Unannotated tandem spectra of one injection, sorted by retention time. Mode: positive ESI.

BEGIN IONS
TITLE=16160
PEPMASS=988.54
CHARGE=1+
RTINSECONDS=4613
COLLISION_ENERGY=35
595.418 834
727.977 624
742.503 507
758.389 759
800.244 504
808.326 535
814.535 452
832.498 509
875.054 719
882.759 559
906.114 742
906.770 999
957.724 578
970.135 807
END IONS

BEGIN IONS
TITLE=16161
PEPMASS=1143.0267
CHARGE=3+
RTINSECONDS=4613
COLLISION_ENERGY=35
1880.557 238
1908.620 210
1912.647 210
1914.803 261
1918.841 194
1920.018 999
1934.219 236
1941.370 560
1944.829 825
1947.981 341
1949.807 306
1964.373 301
1993.379 533
1999.071 263
END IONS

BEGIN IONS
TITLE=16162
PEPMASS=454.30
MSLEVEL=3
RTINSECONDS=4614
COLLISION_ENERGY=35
268.272 92
286.214 760
355.335 72
408.384 290
426.299 999
436.285 99
END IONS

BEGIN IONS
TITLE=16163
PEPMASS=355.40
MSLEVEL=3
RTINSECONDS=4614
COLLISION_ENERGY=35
143.026 68
187.126 999
265.258 179
266.266 43
283.328 938
END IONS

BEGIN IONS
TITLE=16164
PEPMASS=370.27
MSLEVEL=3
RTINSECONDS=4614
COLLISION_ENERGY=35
119.994 131
324.207 211
352.266 999
END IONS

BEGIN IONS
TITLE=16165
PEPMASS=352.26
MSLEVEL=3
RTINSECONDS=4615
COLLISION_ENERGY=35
263.378 127
306.539 196
324.248 999
334.557 161
END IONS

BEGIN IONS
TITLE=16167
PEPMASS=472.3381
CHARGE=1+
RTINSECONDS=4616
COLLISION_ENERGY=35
329.400 270
355.315 687
426.288 337
454.327 999
END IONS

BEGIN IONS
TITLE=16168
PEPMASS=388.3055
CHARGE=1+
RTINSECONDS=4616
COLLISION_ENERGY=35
352.372 76
370.283 999
END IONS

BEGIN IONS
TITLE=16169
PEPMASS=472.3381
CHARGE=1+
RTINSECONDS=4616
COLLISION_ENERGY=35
329.298 110
330.397 221
355.328 235
356.383 535
426.391 72
427.279 307
454.414 209
455.331 999
END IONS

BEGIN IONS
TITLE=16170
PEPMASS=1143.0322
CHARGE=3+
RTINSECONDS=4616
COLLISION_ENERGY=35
676.516 323
732.983 322
1767.229 177
1892.537 335
1934.250 410
1956.156 189
1958.661 429
1962.974 683
1965.344 249
1969.146 999
1983.968 388
1987.019 471
1990.962 851
1996.510 208
END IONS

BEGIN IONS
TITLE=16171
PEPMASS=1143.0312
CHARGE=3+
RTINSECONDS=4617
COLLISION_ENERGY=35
1859.640 49
1879.668 45
1885.416 47
1927.272 109
1943.175 92
1952.008 88
1954.666 65
1955.497 53
1965.757 72
1982.209 552
1993.027 999
1994.469 194
1998.684 53
END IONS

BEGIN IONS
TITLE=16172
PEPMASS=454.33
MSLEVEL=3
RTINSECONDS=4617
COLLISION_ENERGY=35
268.204 70
286.203 719
355.445 84
408.461 261
426.270 999
436.210 77
END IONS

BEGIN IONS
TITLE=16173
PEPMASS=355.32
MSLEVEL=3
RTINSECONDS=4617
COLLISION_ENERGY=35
143.140 76
187.064 938
265.395 172
266.197 82
283.288 999
309.400 44
END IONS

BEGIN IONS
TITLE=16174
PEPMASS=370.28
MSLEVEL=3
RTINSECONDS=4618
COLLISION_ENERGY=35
119.938 261
324.305 230
352.316 999
END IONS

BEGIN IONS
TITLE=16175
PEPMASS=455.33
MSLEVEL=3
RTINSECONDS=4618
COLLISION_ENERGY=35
268.255 41
269.229 45
286.183 288
287.228 478
356.232 69
409.288 391
427.240 999
437.423 154
END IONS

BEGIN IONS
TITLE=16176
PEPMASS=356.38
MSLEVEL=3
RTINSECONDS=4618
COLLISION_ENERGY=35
142.972 74
144.137 81
187.057 468
188.143 485
266.218 166
267.361 53
284.110 999
END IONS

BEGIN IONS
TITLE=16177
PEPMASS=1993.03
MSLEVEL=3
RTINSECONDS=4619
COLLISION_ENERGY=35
1908.635 167
1911.830 360
1924.742 358
1945.221 119
1947.441 333
1961.559 369
1962.744 116
1974.810 999
1977.155 251
1979.695 230
1983.701 228
1985.113 639
1987.264 913
1991.469 158
END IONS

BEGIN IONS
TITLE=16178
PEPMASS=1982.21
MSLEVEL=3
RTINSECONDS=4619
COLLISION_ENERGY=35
1837.144 84
1847.604 253
1864.552 62
1903.200 68
1917.665 137
1926.730 235
1930.017 108
1938.604 999
1955.556 610
1963.752 544
1966.131 410
1976.283 224
1977.010 112
1979.949 143
END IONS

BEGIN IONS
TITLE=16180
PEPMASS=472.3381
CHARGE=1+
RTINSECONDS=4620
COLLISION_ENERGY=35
329.309 118
330.339 232
342.247 41
355.281 299
356.325 603
426.846 169
427.476 221
454.454 201
455.338 999
END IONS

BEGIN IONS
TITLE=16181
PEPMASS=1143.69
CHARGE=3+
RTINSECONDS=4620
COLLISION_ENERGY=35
647.911 236
732.822 325
1812.703 466
1912.024 482
1952.541 319
1959.953 543
1963.251 405
1964.897 509
1966.794 269
1978.218 425
1986.641 999
1987.916 272
1992.908 341
1997.826 286
END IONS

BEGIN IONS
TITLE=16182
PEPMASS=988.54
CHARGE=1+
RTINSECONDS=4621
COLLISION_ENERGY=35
739.568 301
783.129 344
790.704 598
800.523 271
803.554 246
827.037 435
837.563 277
863.106 508
878.642 450
914.595 294
931.901 231
932.844 276
947.653 442
970.598 999
END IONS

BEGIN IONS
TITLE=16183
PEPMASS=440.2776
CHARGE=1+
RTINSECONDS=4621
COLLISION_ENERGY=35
299.248 999
422.283 96
END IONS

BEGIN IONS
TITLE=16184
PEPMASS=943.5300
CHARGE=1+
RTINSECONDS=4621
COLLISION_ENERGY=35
497.598 245
596.291 330
608.479 288
650.109 404
699.357 380
729.530 905
736.376 415
750.744 296
777.655 810
796.762 241
813.144 440
925.227 999
927.374 367
933.788 253
END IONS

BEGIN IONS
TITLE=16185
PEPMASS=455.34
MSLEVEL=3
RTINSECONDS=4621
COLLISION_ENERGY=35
268.291 63
269.208 69
286.275 388
287.266 501
356.278 52
408.670 54
409.449 328
426.787 373
427.460 999
437.326 70
END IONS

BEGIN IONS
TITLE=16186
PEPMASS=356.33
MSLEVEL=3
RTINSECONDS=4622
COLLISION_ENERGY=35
187.021 521
188.113 369
266.341 128
283.464 98
284.296 999
END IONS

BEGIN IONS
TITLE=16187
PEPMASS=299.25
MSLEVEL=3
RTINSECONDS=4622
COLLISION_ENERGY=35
94.901 157
109.077 161
110.959 149
123.071 185
124.762 193
137.117 112
151.129 84
207.257 72
224.991 92
243.272 999
END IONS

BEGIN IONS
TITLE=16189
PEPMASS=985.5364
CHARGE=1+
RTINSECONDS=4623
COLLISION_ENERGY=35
579.354 241
628.393 169
710.409 195
728.276 999
770.303 600
795.111 943
798.589 237
839.413 258
876.773 990
941.707 886
966.977 173
970.074 619
END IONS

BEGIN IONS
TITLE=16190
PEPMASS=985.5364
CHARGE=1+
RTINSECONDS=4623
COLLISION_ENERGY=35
553.369 405
570.427 561
708.519 521
731.558 433
742.501 420
791.595 413
820.903 360
829.567 414
868.396 403
932.674 454
936.384 746
953.664 594
968.126 999
969.588 451
END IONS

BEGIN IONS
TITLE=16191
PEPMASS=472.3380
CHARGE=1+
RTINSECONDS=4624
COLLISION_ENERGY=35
329.328 156
330.302 230
342.122 122
355.269 411
356.426 717
427.332 392
454.470 427
455.455 999
END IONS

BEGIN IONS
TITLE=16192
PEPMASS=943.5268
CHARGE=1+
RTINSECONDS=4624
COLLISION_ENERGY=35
485.187 232
628.297 384
741.678 376
755.520 378
781.514 336
801.251 463
805.111 425
848.155 280
862.268 557
886.948 295
908.542 274
910.927 297
916.671 468
925.578 999
END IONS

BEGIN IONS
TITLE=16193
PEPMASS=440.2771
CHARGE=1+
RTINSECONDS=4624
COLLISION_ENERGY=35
299.278 999
309.241 44
422.303 92
END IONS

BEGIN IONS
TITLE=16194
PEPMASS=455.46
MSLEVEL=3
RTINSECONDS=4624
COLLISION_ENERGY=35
286.311 313
287.341 399
356.259 69
409.344 229
427.343 999
END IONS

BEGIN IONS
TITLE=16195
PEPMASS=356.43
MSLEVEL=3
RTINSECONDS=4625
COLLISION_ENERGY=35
169.219 75
187.061 999
188.090 742
265.754 119
266.494 82
283.573 273
284.303 796
310.385 46
END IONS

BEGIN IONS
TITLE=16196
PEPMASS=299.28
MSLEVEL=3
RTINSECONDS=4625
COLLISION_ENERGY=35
92.799 50
94.974 207
96.945 306
103.006 83
116.373 70
116.974 65
123.021 51
137.011 202
243.224 999
END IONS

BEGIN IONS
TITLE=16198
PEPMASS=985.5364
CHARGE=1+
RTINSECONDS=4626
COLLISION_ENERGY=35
336.662 999
479.684 74
554.697 102
686.767 609
839.566 246
928.365 283
966.727 537
968.258 549
END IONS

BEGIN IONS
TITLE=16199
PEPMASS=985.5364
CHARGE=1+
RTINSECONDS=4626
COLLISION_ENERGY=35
596.702 291
631.356 285
645.341 252
661.662 361
803.701 291
823.482 290
839.220 418
862.488 610
870.700 398
908.079 280
932.088 268
944.283 608
949.372 305
952.890 999
END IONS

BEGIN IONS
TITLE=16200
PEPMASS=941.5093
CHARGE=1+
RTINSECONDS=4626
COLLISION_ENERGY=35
549.383 431
576.880 351
584.539 846
616.541 333
639.676 411
665.278 516
713.357 357
769.648 538
786.492 999
824.480 552
827.444 656
841.634 311
871.895 719
880.672 456
END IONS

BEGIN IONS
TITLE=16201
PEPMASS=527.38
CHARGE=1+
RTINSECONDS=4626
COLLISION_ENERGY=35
156.111 103
255.075 343
283.122 907
396.235 999
509.355 125
END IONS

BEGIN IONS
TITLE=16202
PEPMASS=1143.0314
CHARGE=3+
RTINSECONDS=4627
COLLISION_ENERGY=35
732.928 157
1733.492 222
1891.577 143
1910.830 211
1964.282 449
1967.432 505
1974.757 193
1982.841 172
1986.196 927
1988.367 155
1990.163 999
1993.337 209
1994.749 350
1998.246 182
END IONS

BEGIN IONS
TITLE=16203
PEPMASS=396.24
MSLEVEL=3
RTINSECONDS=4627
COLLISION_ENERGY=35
255.143 87
283.072 999
378.259 46
END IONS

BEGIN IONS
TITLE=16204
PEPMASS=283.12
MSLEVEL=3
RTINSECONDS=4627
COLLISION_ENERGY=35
156.195 40
255.070 999
END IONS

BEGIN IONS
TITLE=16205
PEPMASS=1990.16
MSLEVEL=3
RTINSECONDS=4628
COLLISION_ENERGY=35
1861.674 53
1930.169 145
1934.330 158
1938.410 138
1942.504 786
1949.325 135
1950.325 78
1953.136 107
1969.491 999
1979.956 174
END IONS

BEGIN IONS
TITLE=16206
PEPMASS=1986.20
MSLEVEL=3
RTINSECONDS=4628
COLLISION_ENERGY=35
1837.792 98
1889.307 47
1890.934 55
1902.937 999
1964.102 158
1970.086 144
1971.241 224
1975.471 157
1976.449 282
1983.009 205
END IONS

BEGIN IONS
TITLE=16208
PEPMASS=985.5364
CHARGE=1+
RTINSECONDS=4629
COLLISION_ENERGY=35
392.400 571
600.605 540
718.164 846
775.444 469
827.510 496
835.254 609
838.016 922
853.522 480
865.091 608
867.476 582
922.888 477
928.691 999
930.804 721
960.673 442
END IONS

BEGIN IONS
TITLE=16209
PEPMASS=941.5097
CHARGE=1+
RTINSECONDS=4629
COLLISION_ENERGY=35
416.348 324
613.716 311
647.361 345
711.294 399
795.538 470
840.381 422
863.414 379
879.859 666
884.576 434
903.867 438
921.430 999
922.408 408
923.391 498
925.427 527
END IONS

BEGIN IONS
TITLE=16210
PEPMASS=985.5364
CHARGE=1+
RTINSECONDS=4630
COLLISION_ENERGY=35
546.513 202
582.706 319
656.496 217
766.755 999
END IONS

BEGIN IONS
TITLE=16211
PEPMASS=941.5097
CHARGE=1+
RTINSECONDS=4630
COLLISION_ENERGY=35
248.815 285
427.357 434
541.076 348
548.521 497
670.394 323
724.443 496
748.387 300
758.975 301
810.257 566
845.632 558
880.414 329
923.560 574
924.888 999
929.405 491
END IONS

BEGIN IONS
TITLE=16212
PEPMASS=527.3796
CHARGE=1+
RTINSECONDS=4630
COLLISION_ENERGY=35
156.120 69
255.164 346
283.202 939
396.253 999
453.963 46
485.806 64
509.305 156
END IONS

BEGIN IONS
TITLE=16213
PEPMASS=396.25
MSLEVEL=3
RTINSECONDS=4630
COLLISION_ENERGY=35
255.146 103
283.161 999
END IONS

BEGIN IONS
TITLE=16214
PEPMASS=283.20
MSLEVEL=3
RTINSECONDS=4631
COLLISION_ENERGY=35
156.200 115
255.131 999
END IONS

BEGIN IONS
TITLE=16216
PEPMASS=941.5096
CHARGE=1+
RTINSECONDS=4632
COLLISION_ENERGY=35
535.195 620
568.708 999
592.615 637
772.617 293
780.398 267
811.581 405
825.618 831
861.358 442
862.538 326
878.513 303
883.127 782
905.612 521
919.312 278
922.482 253
END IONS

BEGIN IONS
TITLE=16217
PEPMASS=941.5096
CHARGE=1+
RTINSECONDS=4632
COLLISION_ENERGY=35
522.396 353
567.042 337
665.391 268
722.532 551
825.184 627
850.781 368
854.858 583
860.894 514
861.506 379
877.302 296
920.697 349
923.577 257
924.941 999
925.643 697
END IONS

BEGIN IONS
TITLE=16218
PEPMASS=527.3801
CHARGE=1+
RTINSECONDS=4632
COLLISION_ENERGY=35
156.027 85
245.011 42
255.146 349
283.119 999
396.299 985
509.452 117
518.779 40
END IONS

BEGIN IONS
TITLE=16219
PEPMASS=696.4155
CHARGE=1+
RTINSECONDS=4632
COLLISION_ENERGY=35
245.117 338
254.180 224
355.186 999
491.478 353
499.443 183
516.011 62
516.797 341
552.055 178
564.737 192
589.129 134
601.858 51
660.313 67
670.075 181
677.689 97
END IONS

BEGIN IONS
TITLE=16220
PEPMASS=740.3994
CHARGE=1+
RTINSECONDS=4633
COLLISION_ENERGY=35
263.133 72
303.186 72
313.182 41
331.216 323
410.295 269
478.353 999
722.170 43
END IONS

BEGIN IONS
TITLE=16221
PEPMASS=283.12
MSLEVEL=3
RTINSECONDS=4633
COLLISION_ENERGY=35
156.239 67
255.140 999
END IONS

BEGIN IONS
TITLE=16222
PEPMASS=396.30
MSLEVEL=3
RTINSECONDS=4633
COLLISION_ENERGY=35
255.177 99
283.168 999
END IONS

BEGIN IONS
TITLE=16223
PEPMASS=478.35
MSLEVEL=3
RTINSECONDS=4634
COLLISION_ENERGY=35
303.224 141
331.135 999
460.015 68
END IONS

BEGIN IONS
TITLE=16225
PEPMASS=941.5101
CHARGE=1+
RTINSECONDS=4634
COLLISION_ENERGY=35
300.304 533
624.166 683
645.628 590
695.018 919
784.467 425
810.395 847
811.309 867
812.720 869
861.002 861
903.599 436
905.060 596
916.081 703
923.544 698
924.426 999
END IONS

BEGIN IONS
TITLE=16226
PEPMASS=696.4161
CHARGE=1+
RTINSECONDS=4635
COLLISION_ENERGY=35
263.070 63
337.407 374
355.191 999
499.336 274
515.541 98
516.449 404
517.092 524
589.590 67
639.377 69
659.540 65
661.112 199
664.530 66
677.834 440
678.747 388
END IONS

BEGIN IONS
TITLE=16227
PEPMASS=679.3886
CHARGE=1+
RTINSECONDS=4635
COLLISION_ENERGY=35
226.958 474
359.209 198
365.416 174
434.062 155
435.094 114
485.005 130
496.307 162
501.432 221
514.842 124
541.542 369
548.230 866
581.707 224
661.000 999
661.835 228
END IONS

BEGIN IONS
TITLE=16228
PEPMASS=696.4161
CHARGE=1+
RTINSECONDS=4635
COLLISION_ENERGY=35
263.026 358
355.196 422
356.227 378
430.688 320
500.259 396
516.850 455
587.612 321
604.937 366
646.745 540
653.982 601
665.390 430
678.545 999
679.546 779
680.363 479
END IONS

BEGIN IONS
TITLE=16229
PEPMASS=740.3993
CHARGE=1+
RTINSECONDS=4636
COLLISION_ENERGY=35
331.248 260
410.403 179
478.288 999
680.257 47
END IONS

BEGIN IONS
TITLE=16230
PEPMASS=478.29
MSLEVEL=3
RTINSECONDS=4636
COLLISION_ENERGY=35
156.055 59
303.184 205
313.190 115
331.109 999
460.236 147
END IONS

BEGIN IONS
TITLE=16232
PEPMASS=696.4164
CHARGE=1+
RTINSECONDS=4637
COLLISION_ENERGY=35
245.257 161
263.122 261
337.245 402
355.168 999
463.390 111
499.348 286
516.769 741
530.471 128
549.570 141
609.038 145
660.692 106
661.428 174
677.668 243
678.766 531
END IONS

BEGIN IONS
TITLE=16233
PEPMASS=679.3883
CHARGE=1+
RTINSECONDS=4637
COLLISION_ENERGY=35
465.944 533
509.614 439
548.438 676
613.019 766
619.370 446
634.432 593
638.346 474
642.070 579
644.033 640
649.977 562
656.131 409
660.830 434
661.872 999
670.070 530
END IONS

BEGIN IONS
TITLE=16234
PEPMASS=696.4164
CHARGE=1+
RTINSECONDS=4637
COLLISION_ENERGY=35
355.113 999
356.193 440
505.528 260
517.703 513
563.102 202
623.650 345
643.348 282
650.447 219
662.581 288
666.778 256
678.821 420
679.631 559
684.297 185
687.386 280
END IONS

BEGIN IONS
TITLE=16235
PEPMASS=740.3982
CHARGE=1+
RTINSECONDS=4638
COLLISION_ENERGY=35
263.255 65
303.205 56
313.248 57
331.087 415
410.334 242
478.314 999
722.406 58
END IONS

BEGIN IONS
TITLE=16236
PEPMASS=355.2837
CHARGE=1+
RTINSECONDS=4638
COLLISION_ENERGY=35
225.128 43
245.175 255
263.196 665
265.141 122
281.108 114
313.738 65
337.243 999
END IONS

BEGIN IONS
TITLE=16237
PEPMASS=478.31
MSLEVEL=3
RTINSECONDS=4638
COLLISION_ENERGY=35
303.189 181
331.101 999
460.252 109
END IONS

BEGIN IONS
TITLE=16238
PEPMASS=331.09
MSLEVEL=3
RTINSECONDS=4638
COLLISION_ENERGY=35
156.052 118
303.239 999
END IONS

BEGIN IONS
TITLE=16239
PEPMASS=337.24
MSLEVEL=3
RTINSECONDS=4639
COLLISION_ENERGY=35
128.787 112
147.206 133
149.173 119
156.996 105
163.109 143
178.874 115
180.927 190
231.293 187
243.419 236
245.301 185
263.203 823
291.037 133
309.204 607
319.304 999
END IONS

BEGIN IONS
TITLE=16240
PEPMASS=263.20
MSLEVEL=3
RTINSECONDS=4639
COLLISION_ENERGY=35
121.171 81
123.373 52
165.290 45
175.074 86
179.165 117
189.044 64
217.097 41
245.267 999
END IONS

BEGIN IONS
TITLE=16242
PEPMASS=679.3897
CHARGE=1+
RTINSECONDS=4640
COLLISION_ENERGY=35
339.047 552
449.303 619
490.476 517
491.534 504
593.835 916
630.031 608
638.535 922
642.935 514
650.388 490
660.868 875
661.578 813
662.633 999
663.505 713
666.822 726
END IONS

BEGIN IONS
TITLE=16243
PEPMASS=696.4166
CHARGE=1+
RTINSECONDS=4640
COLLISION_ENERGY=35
263.226 556
338.178 134
355.127 199
356.310 999
500.953 73
518.252 328
574.481 164
649.499 90
651.081 442
END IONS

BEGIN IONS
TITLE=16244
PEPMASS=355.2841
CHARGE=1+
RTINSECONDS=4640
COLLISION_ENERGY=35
247.277 50
263.246 693
265.295 180
281.133 132
313.267 77
337.401 999
END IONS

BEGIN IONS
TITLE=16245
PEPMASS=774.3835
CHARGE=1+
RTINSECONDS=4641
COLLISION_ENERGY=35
263.110 48
337.246 119
347.232 46
365.172 359
410.355 170
512.220 999
END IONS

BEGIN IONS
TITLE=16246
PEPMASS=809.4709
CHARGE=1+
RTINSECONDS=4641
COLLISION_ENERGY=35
337.238 327
423.395 353
631.349 999
664.704 206
665.454 686
680.801 201
692.607 231
694.407 281
727.495 229
766.981 338
776.689 349
792.533 329
793.188 475
798.056 680
END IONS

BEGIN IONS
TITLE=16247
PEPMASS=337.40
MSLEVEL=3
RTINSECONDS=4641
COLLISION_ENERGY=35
163.028 90
166.995 128
180.954 249
207.334 100
222.948 117
225.099 139
230.896 103
245.134 607
261.302 139
263.373 999
295.370 137
301.336 127
309.178 136
319.318 806
END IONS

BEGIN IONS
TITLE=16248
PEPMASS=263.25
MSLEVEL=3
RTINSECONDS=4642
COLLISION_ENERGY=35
111.284 64
123.155 47
133.138 56
163.142 55
165.084 83
245.304 999
END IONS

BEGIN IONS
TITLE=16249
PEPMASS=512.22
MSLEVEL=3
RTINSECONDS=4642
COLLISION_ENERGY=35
337.061 125
347.125 41
365.183 999
END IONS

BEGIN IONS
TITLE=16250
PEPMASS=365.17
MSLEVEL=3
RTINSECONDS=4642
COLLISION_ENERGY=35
337.078 999
END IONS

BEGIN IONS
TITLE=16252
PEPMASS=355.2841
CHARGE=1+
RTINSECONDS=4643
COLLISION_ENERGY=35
245.213 231
263.229 581
265.206 203
281.151 239
313.348 43
337.242 999
END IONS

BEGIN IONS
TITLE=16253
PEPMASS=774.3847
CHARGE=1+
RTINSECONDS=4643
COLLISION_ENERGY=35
263.097 47
337.196 166
365.220 338
410.319 162
494.331 56
512.322 999
756.440 41
END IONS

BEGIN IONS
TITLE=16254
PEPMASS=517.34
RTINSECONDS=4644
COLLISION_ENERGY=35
188.960 66
255.060 65
338.920 191
367.322 96
384.406 81
386.059 78
389.203 199
397.130 74
398.093 100
411.013 170
459.265 74
481.312 57
499.301 999
505.094 77
END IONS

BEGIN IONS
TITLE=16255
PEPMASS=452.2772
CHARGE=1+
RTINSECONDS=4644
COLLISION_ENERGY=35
311.308 332
391.257 56
434.197 999
END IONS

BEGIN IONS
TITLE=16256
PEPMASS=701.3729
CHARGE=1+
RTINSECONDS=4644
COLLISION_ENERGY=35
539.480 999
540.530 176
683.366 130
END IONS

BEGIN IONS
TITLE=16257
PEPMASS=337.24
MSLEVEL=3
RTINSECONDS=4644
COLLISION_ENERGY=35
129.058 266
183.057 199
217.087 145
221.309 73
245.665 117
263.250 591
301.116 232
319.162 999
END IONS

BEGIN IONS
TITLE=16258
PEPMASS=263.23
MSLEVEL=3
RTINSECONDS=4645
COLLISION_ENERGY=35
127.060 63
151.060 98
161.281 43
163.060 70
165.196 65
175.130 185
178.936 44
189.250 75
203.204 40
245.226 999
END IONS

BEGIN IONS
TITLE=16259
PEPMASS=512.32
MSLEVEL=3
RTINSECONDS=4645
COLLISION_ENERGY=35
337.237 178
365.185 999
494.204 102
END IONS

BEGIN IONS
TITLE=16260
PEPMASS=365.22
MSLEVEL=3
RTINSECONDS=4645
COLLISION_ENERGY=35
190.110 119
337.194 999
END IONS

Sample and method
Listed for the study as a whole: food metagenome, blank sample
Instrument: LTQ-FT (Thermo Fisher Scientific)
Run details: organism: food metagenome; food: Natto
Study: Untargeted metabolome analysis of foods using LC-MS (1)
